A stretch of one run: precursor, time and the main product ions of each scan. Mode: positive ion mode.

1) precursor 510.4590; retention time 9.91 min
(508.5781, 100) (507.5854, 13) (226.9441, 9) (128.9593, 9) (507.8165, 8) (508.9557, 8) (133.0884, 8) (309.2829, 8) (177.1093, 8) (329.2286, 7) (247.1648, 7) (310.8947, 7) (415.2637, 7) (499.8440, 7) (307.0510, 7) (306.9011, 7) (335.7920, 7) (489.2556, 7)

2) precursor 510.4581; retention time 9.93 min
(508.5799, 100) (373.2168, 15) (499.8521, 15) (508.3229, 14) (226.9497, 12) (500.8855, 11) (508.7997, 10) (210.1226, 10) (446.1504, 10) (214.1558, 9) (166.0829, 9) (133.0835, 8) (239.1354, 8) (507.7757, 8) (499.3498, 8) (373.0619, 7) (425.9178, 7) (173.1517, 7)

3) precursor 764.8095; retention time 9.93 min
(500.3966, 100) (673.5324, 24) (501.3968, 23) (236.1495, 22) (482.3895, 19) (675.5383, 16) (396.3223, 14) (761.6141, 14) (762.6285, 14) (309.2059, 13) (483.3898, 12) (425.8972, 12) (731.9797, 12) (339.2976, 11) (643.2094, 11) (761.8649, 11) (226.9472, 11) (757.4831, 11)

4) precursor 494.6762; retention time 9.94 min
(492.5492, 100) (226.9458, 80) (362.9328, 77) (288.9197, 65) (362.3106, 56) (270.3222, 49) (459.2953, 44) (185.8875, 41) (264.8988, 41) (325.8364, 40) (408.7813, 40) (387.1389, 38) (415.1946, 38) (441.3136, 38) (217.8735, 37) (221.9186, 37) (46.9289, 35) (452.1932, 35)

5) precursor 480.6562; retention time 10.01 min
(242.2841, 100) (371.1607, 100) (209.0597, 90) (275.2805, 90) (417.3746, 86) (200.9550, 84) (244.2890, 84) (216.9200, 82) (95.0996, 80) (371.6681, 80) (452.3963, 80) (470.9239, 80) (403.2126, 76) (258.2856, 74) (478.2162, 74) (478.5079, 70)

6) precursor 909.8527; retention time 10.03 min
(226.9503, 100) (158.9649, 51) (770.8495, 34) (362.9275, 33) (430.9086, 33) (447.9542, 29) (817.3008, 27) (347.0001, 26) (285.0980, 25) (704.7338, 25) (510.7741, 25) (522.6055, 25) (794.6387, 25) (294.9336, 24) (366.1147, 24) (376.3079, 24) (430.9454, 24) (486.8457, 24)

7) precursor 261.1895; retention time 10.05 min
(259.2830, 100) (73.0957, 44) (236.1616, 43) (259.1140, 39) (162.9562, 30) (158.0084, 30) (177.1539, 28) (156.0387, 26) (166.1236, 25) (194.9694, 25) (190.9809, 24) (259.1620, 24)

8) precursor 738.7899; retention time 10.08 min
(500.3964, 100) (474.3790, 70) (226.9538, 44) (236.1517, 41) (501.3947, 29) (735.5183, 28) (475.3806, 28) (482.3830, 23) (456.3674, 22) (362.9293, 22) (735.5865, 20) (430.9169, 19) (736.5982, 18) (528.4235, 17) (233.0967, 17) (236.1872, 17) (447.8995, 17) (502.4068, 16)

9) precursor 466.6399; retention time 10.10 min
(242.2867, 100) (464.2839, 66) (226.9488, 58) (228.9564, 43) (144.0760, 38) (254.1510, 38) (327.7672, 35) (329.2529, 35) (311.0025, 32) (349.6551, 32) (209.0735, 31) (464.4811, 31) (402.1775, 30) (417.2720, 30) (464.1499, 30) (264.9207, 29) (254.8398, 28) (402.2134, 28)

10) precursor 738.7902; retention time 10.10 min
(500.3937, 100) (474.3799, 64) (226.9482, 57) (236.1457, 28) (456.3606, 22) (501.4109, 20) (736.5797, 20) (735.4791, 19) (216.8990, 16) (475.3849, 16) (481.0414, 15) (158.9626, 14) (128.9544, 13) (438.3789, 12) (235.1211, 12) (412.3806, 12) (456.4033, 12) (498.9001, 12)

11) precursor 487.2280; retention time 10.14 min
(172.1153, 100) (116.0527, 33) (173.1181, 16) (174.1100, 10) (441.1243, 9) (485.3456, 8) (439.1326, 7) (219.1049, 6) (484.3017, 6) (170.2103, 5) (373.1756, 5) (226.9463, 5) (442.1366, 5) (174.0161, 5) (218.1019, 5) (220.0950, 5) (411.4592, 5) (485.1230, 5)

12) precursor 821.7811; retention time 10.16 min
(226.9549, 100) (243.9456, 44) (784.0982, 44) (447.8052, 40) (400.8206, 38) (554.9194, 38) (557.2842, 37) (269.1010, 33) (513.2440, 33) (819.4985, 33) (272.1812, 31) (480.7824, 30) (378.8970, 30) (566.8885, 30) (248.8962, 29) (624.9934, 29) (446.9004, 28) (688.8905, 28)

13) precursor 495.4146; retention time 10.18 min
(226.9516, 100) (492.5466, 64) (362.9288, 57) (493.5509, 47) (158.9659, 31) (489.7951, 26) (493.0099, 26) (180.0887, 18) (492.4991, 18) (471.7957, 18) (493.2708, 17) (492.7834, 16) (492.2624, 15) (270.3154, 14) (363.0316, 14) (424.9050, 14) (199.9309, 14) (430.9120, 14)

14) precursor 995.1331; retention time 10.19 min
(522.5942, 100) (523.5981, 42) (226.9513, 11) (524.6064, 11) (427.2172, 4)

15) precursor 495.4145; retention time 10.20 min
(226.9507, 100) (493.5546, 44) (362.9299, 40) (492.5457, 38) (158.9665, 30) (453.7866, 18) (288.9242, 17) (493.2989, 15)

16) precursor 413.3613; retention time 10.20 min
(411.4756, 100) (410.4708, 95) (371.1728, 69) (411.3011, 51) (216.9361, 39) (184.0704, 38) (299.1234, 38) (294.0588, 36) (302.1508, 34) (345.9095, 34) (411.7527, 31) (372.1643, 30) (411.3499, 30) (109.1020, 28) (295.2953, 28) (158.9570, 27) (189.0123, 25) (343.1229, 23)

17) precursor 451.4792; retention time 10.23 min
(413.2651, 100) (317.1368, 39) (199.1217, 35) (381.2824, 35) (195.1241, 34) (449.1955, 34) (337.0379, 31) (414.2773, 29) (448.3019, 28) (385.1775, 28) (432.8416, 28)

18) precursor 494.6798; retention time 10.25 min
(158.9628, 100) (226.9519, 93) (492.5512, 69) (242.2881, 59) (430.9143, 57) (318.7922, 51) (465.7771, 51) (286.9743, 50) (309.3296, 46) (265.1592, 44) (358.1588, 42) (171.0623, 41) (267.0483, 40) (395.9472, 40) (489.3621, 40) (247.0566, 38) (268.2918, 35) (254.2894, 34)

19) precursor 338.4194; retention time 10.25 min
(321.3177, 100) (303.3009, 45) (109.0999, 29) (126.0131, 26) (97.1002, 26) (111.0790, 25) (143.1240, 24) (181.1611, 24) (199.0261, 24) (184.1784, 24) (254.2513, 23) (198.1839, 22) (254.2735, 22) (107.0871, 21) (227.2214, 21) (61.0256, 21) (224.2440, 20) (156.1337, 20)

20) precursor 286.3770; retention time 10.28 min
(284.2944, 100) (220.9400, 6) (184.8893, 5) (146.8591, 5) (284.2003, 4)

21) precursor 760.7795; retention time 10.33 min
(500.3952, 100) (236.1530, 36) (482.3883, 27) (686.5767, 27) (483.4341, 25) (252.8797, 24) (674.5336, 24) (420.8752, 22) (523.6075, 21) (673.5327, 20) (226.9511, 19) (585.2306, 19) (462.7829, 19) (430.9019, 18) (227.9480, 18) (369.3028, 18) (305.1274, 18) (556.0915, 18)

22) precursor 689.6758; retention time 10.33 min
(226.9510, 100) (687.4459, 83) (685.4442, 42) (284.8187, 34) (416.8763, 34) (420.8893, 34) (464.7153, 34) (655.4241, 34) (616.5684, 33) (292.2705, 31) (309.2844, 31) (420.8017, 30) (158.9621, 30) (498.8983, 28) (603.5295, 28) (686.4467, 28) (251.2559, 28) (387.1364, 28)

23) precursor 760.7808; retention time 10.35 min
(500.3939, 100) (226.9497, 92) (236.1531, 86) (673.5378, 71) (362.9278, 69) (200.9595, 64) (674.5351, 62) (624.8494, 59) (158.9608, 58) (494.5494, 55) (740.1971, 44) (522.5927, 43) (757.0188, 41) (507.2932, 39) (184.0841, 38) (482.3853, 37) (498.9149, 36) (501.3967, 36)

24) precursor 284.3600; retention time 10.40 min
(282.3027, 100) (247.7644, 83) (187.0902, 81) (245.9200, 80) (180.9419, 75) (166.9935, 74) (103.0775, 71) (113.0486, 71) (181.1668, 67) (96.8652, 62) (126.9734, 62) (183.1782, 62) (265.2439, 61) (144.0493, 59) (185.0790, 59) (263.8896, 59) (176.1405, 58) (200.2071, 57)

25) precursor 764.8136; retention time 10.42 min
(500.3982, 100) (226.9502, 83) (501.3942, 55) (482.3869, 52) (236.1496, 37) (761.6131, 36) (430.9169, 32) (488.8702, 29) (762.6126, 24) (760.6094, 24) (236.1834, 22) (522.6014, 22) (674.5357, 22) (628.8597, 22) (673.5366, 22) (502.4012, 22) (294.9540, 21) (483.3933, 21)

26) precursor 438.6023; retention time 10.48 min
(371.1609, 100) (299.1387, 77) (436.4853, 75) (387.1813, 64) (241.1577, 58) (369.8477, 56) (242.2838, 54) (214.2582, 43)

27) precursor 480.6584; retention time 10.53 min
(242.2814, 100) (229.2712, 65) (226.9588, 61) (397.2134, 55) (462.5410, 55) (256.2965, 52) (253.3113, 47) (344.8723, 46) (411.4723, 44) (445.3136, 44) (194.0897, 43) (186.8977, 41) (172.1109, 38) (355.9752, 38)

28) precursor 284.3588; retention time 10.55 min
(279.7511, 100) (166.0465, 96) (269.3075, 85) (266.2729, 83) (217.0865, 77) (277.7314, 68) (230.8600, 66)

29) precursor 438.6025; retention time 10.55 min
(371.1586, 100) (214.2509, 92) (242.2834, 73) (196.1601, 62) (141.1628, 52) (200.8839, 52) (375.8639, 50) (414.2534, 47) (435.3138, 47) (401.7505, 45) (396.3054, 42) (327.8427, 41) (192.8966, 38) (372.1680, 38) (253.8750, 37) (373.8914, 37) (436.4873, 36) (160.9885, 36)

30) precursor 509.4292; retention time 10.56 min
(507.3277, 100) (226.9488, 58) (439.1457, 54) (315.1886, 50) (492.5443, 50) (507.5608, 47) (503.9078, 46) (364.7109, 46) (134.0976, 45) (268.2930, 43) (471.1084, 41) (493.5313, 41) (506.5530, 41) (507.8121, 41) (168.8943, 39) (444.2892, 38) (255.0812, 37) (306.8989, 37)

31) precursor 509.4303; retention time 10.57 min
(226.9515, 100) (371.1620, 87) (507.3164, 83) (507.5652, 66) (306.8937, 46) (506.5526, 37) (490.5264, 34) (442.8983, 33) (290.2716, 32) (471.7842, 31) (308.8884, 29) (345.1790, 29) (270.9723, 28) (410.3591, 28) (474.3009, 28) (158.9669, 27) (328.1601, 26) (439.1415, 26)

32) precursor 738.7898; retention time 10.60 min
(158.9638, 100) (474.3756, 98) (236.1496, 92) (430.9122, 70) (500.3960, 67) (226.9516, 66) (501.4000, 60) (735.5059, 53) (456.3795, 44) (237.1519, 43) (475.3832, 37) (226.9819, 31) (208.9848, 29) (431.9080, 28) (472.3704, 28) (736.6358, 28) (495.5930, 28) (413.8779, 26)

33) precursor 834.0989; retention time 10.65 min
(494.5654, 100) (495.5703, 30) (226.9496, 11) (496.5728, 9) (362.9331, 7) (566.8936, 7) (702.8547, 7)

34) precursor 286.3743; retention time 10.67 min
(284.2928, 100) (176.1019, 10) (208.2206, 8) (268.3005, 7) (233.8999, 7) (123.0962, 7) (207.9967, 7) (112.1182, 6) (216.1559, 6) (283.9274, 6) (184.8906, 6) (217.1517, 6)

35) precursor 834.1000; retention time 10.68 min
(494.5650, 100) (495.5669, 53) (226.9539, 24) (430.9164, 12) (566.8974, 12) (496.5703, 10) (362.9237, 10) (770.8550, 9) (380.9859, 8) (437.3310, 7) (768.5801, 7) (127.9130, 7) (702.8671, 7) (567.8951, 6) (634.8641, 6) (175.1474, 6) (306.7896, 6) (490.7797, 6)

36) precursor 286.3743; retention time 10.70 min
(284.2958, 100) (268.3169, 15) (206.2158, 11) (217.1079, 10) (220.9406, 9) (251.9017, 9) (148.9340, 8) (148.9559, 8) (268.2951, 7)

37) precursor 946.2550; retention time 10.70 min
(494.5667, 100) (495.5706, 25) (226.9548, 14) (362.9292, 8) (522.5982, 8) (200.9468, 7) (496.5797, 6) (482.7643, 6) (523.5936, 6) (472.9129, 5) (536.4990, 5) (552.3250, 5) (207.1025, 5) (400.8036, 5) (265.9653, 5) (659.9195, 5) (196.1303, 5) (943.9822, 5)

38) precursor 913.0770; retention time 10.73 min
(494.5649, 100) (226.9516, 26) (495.5732, 20) (362.9187, 8) (711.1624, 7) (216.9289, 7) (909.6555, 7) (608.8812, 7) (537.2164, 6) (770.8488, 6) (910.6541, 5) (465.2160, 5) (376.8840, 5) (336.9273, 5) (909.5582, 5) (492.5576, 5) (497.5735, 5) (313.0454, 4)

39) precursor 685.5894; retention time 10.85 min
(683.4355, 100) (226.9500, 88) (158.9652, 81) (494.5742, 48) (336.9193, 36) (461.4052, 36) (446.3842, 36) (667.5305, 36) (265.8548, 35) (430.9124, 35) (457.2122, 35) (378.9045, 34) (498.8967, 34) (640.4466, 34) (176.8974, 32) (235.1307, 32) (562.5178, 31) (123.9386, 29)

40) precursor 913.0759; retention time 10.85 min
(494.5644, 100) (495.5668, 24) (226.9488, 20) (496.5749, 9) (498.9012, 8) (430.9213, 8) (910.5608, 6) (618.5616, 6) (362.9236, 5) (566.8915, 5) (908.7185, 5) (113.9076, 5) (242.9287, 5) (547.6345, 5) (857.6520, 5) (838.8589, 5) (456.8294, 5) (641.8926, 5)

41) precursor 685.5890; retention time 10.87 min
(683.4295, 100) (226.9513, 80) (158.9686, 65) (460.3972, 60) (494.5664, 52) (656.4275, 38) (430.9169, 33) (437.1646, 32) (309.8957, 32) (507.8612, 32) (462.3624, 30) (344.7918, 29) (359.3363, 29) (640.9561, 29) (498.9010, 27) (320.8562, 27) (523.6022, 27) (566.9348, 26)

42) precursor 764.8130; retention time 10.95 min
(226.9518, 100) (761.6071, 45) (362.9232, 35) (762.5953, 35) (500.3969, 35) (501.3961, 33) (566.8904, 31) (482.3808, 27) (760.6101, 27) (728.0128, 23) (158.9617, 23) (626.8522, 23) (494.5648, 22) (761.8649, 19) (395.3356, 18) (762.4672, 17) (762.8163, 15) (420.8890, 15)

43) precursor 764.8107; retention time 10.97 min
(500.3932, 100) (236.1472, 75) (158.9625, 62) (226.9505, 61) (430.9138, 43) (362.9220, 33) (761.6100, 33) (522.5969, 32) (501.3982, 31) (762.6161, 30) (498.9028, 30) (482.3813, 28) (760.8547, 28) (760.6081, 25) (628.8467, 23) (558.8488, 21) (596.3271, 21) (762.4565, 20)

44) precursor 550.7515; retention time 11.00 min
(548.5931, 100) (217.1074, 80) (463.4747, 74) (331.9777, 67) (462.4744, 63) (158.9655, 54) (480.5012, 54) (185.1610, 53) (256.2588, 53) (215.0892, 51) (228.2347, 51) (243.9375, 51) (441.3006, 51) (543.8691, 51) (530.5690, 48) (530.7707, 48) (141.0520, 47) (311.2908, 47)

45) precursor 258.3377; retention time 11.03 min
(256.2999, 100) (157.0690, 82) (95.0469, 81) (139.1509, 70) (178.9888, 70) (191.0293, 70) (240.2557, 66) (125.0927, 63) (189.9836, 63) (196.0902, 63) (135.0506, 61) (185.8569, 61) (189.0469, 52) (256.2624, 43)

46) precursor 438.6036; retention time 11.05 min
(371.1644, 100) (242.2832, 72) (353.1673, 60) (186.2229, 54) (228.2682, 52) (394.4484, 49) (398.7198, 48) (409.8173, 46) (347.1320, 44) (307.9666, 43) (315.2651, 43) (253.8678, 42) (337.8529, 42) (347.7069, 42) (158.9596, 41) (372.1693, 41) (397.2472, 41) (400.3465, 41)

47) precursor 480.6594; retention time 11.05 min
(158.9671, 100) (228.2671, 98) (402.2039, 96) (441.2957, 87) (444.8204, 83) (436.9785, 80) (269.1661, 76) (289.7248, 76) (275.9427, 74) (302.3498, 74) (442.3061, 74) (475.4482, 74) (107.9682, 72) (227.9540, 67) (242.2486, 67) (242.2840, 67) (256.2588, 67) (371.1596, 67)

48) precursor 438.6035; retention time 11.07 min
(371.1670, 100) (214.2486, 94) (369.3376, 93) (242.2822, 85) (238.9065, 72) (254.0361, 69) (326.0430, 67) (321.8566, 66) (340.4072, 63) (358.1734, 63) (369.2076, 63) (261.1123, 61) (270.3069, 61) (253.8902, 58) (395.1011, 58) (363.2485, 54) (437.0539, 54) (419.2362, 52)

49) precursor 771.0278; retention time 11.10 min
(226.9504, 100) (498.8984, 56) (158.9628, 41) (566.8935, 24) (362.9235, 20) (430.9130, 14) (634.8723, 13) (767.5046, 13) (494.5627, 11) (766.6522, 11) (767.6507, 10) (236.1498, 9) (702.8619, 9) (147.1151, 8) (120.0767, 8) (768.5899, 8) (462.2999, 8) (200.9568, 8)

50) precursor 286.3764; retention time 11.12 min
(284.2943, 100) (243.8839, 19) (184.8979, 12) (268.2968, 12) (263.8836, 11) (199.9709, 11) (210.1015, 10) (198.0930, 10) (282.1286, 10) (210.2054, 10) (243.1914, 10) (135.9934, 10) (107.0833, 9) (240.8884, 9) (284.2514, 9) (228.0416, 9) (240.2249, 8) (252.0929, 8)

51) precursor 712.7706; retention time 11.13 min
(474.3831, 100) (226.9477, 57) (710.6271, 48) (144.1068, 41) (236.1474, 39) (709.6121, 33) (507.3208, 32) (503.4147, 29) (507.1415, 25) (456.3647, 23) (664.4562, 23) (110.0583, 22) (306.8997, 22) (511.1733, 22) (226.9882, 20) (530.4297, 20) (315.1916, 20) (243.9367, 19)

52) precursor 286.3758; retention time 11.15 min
(284.2941, 100) (268.2966, 67) (218.9281, 43) (238.8759, 36) (209.0932, 36) (172.0347, 35) (284.0567, 33) (221.9442, 32) (284.1808, 29) (111.0960, 29) (200.9143, 28) (210.9444, 28) (243.8837, 28)

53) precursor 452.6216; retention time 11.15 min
(340.9766, 100) (418.0233, 95) (317.9196, 90) (406.2488, 90) (249.9176, 88) (429.1617, 81) (355.3737, 80) (413.2084, 76) (200.2438, 75) (308.8441, 75) (188.9917, 73) (258.3131, 73) (351.8267, 69) (449.2552, 69) (200.1935, 68) (249.1633, 68) (320.8580, 68) (450.3397, 68)

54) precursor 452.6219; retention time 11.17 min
(261.7655, 100) (150.8184, 97) (256.2962, 93) (372.9754, 84) (158.9673, 83) (243.2905, 81) (252.9179, 81) (214.2458, 79) (229.2720, 78) (338.8342, 78) (252.8750, 76) (411.1158, 76) (180.9821, 74) (430.9111, 74) (410.9666, 72) (184.8869, 71) (216.1752, 71) (385.1792, 71)

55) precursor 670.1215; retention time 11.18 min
(668.6205, 100) (226.9525, 71) (283.2632, 44) (158.9645, 41) (362.9251, 36) (667.3810, 29) (311.2973, 26) (294.9436, 25) (371.2329, 24) (566.8896, 24) (667.7073, 22) (465.7244, 21) (446.3738, 21) (385.2853, 20) (119.0889, 19) (667.1059, 19) (309.2792, 19) (399.9967, 19)

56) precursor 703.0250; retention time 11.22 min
(430.9149, 100) (226.9519, 63) (362.9264, 34) (498.9015, 26) (158.9634, 21) (566.8917, 17) (431.9240, 11) (701.3922, 11) (494.5662, 10) (700.5452, 8) (242.9215, 7) (467.5385, 7) (294.9337, 6) (227.9652, 6) (278.1290, 5) (499.8841, 5) (532.8428, 5) (569.4598, 5)

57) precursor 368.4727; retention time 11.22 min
(252.8771, 100) (301.1698, 51) (282.3119, 47) (326.3367, 44) (307.1995, 35) (162.9999, 31) (175.0333, 28) (96.9182, 27) (158.9674, 27) (258.2909, 27) (184.8979, 26) (283.3195, 26) (310.3146, 26) (165.0120, 24) (291.1971, 24) (298.1717, 24) (301.1958, 24) (327.2228, 24)

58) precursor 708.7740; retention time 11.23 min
(474.3775, 100) (236.1527, 40) (706.5919, 28) (226.9503, 28) (705.4833, 26) (456.3671, 24) (371.1577, 20) (632.5499, 19) (475.3767, 18) (706.4817, 18) (495.2696, 17) (619.5205, 16) (281.1135, 16) (444.3698, 16) (130.0864, 14) (301.2166, 14) (162.1111, 14) (352.2936, 14)

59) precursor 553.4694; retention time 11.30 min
(497.2800, 100) (550.6254, 30) (498.2811, 27) (551.6254, 23) (441.2177, 15) (551.8322, 7) (442.2242, 7) (551.2272, 7) (551.3613, 6) (499.2852, 6) (443.2524, 5) (514.1683, 5) (216.9246, 4) (497.3707, 4) (224.1161, 4)

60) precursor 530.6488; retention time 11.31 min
(226.9513, 100) (158.9654, 11) (294.9447, 11) (182.9843, 11) (394.2509, 9) (466.8152, 9) (242.9273, 8) (156.9541, 8) (244.8445, 7) (316.7862, 7) (272.1712, 7) (175.9476, 7) (200.0634, 7) (403.1462, 7) (516.9377, 7) (527.3401, 7) (263.1384, 7) (296.9904, 7)

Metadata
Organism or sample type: Cyanobacteria
Instrument: maXis
Preparation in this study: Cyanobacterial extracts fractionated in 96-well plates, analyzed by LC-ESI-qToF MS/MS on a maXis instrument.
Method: LC-ESI-qToF MS/MS, maXis
Dataset: Cyanobacteria
Repository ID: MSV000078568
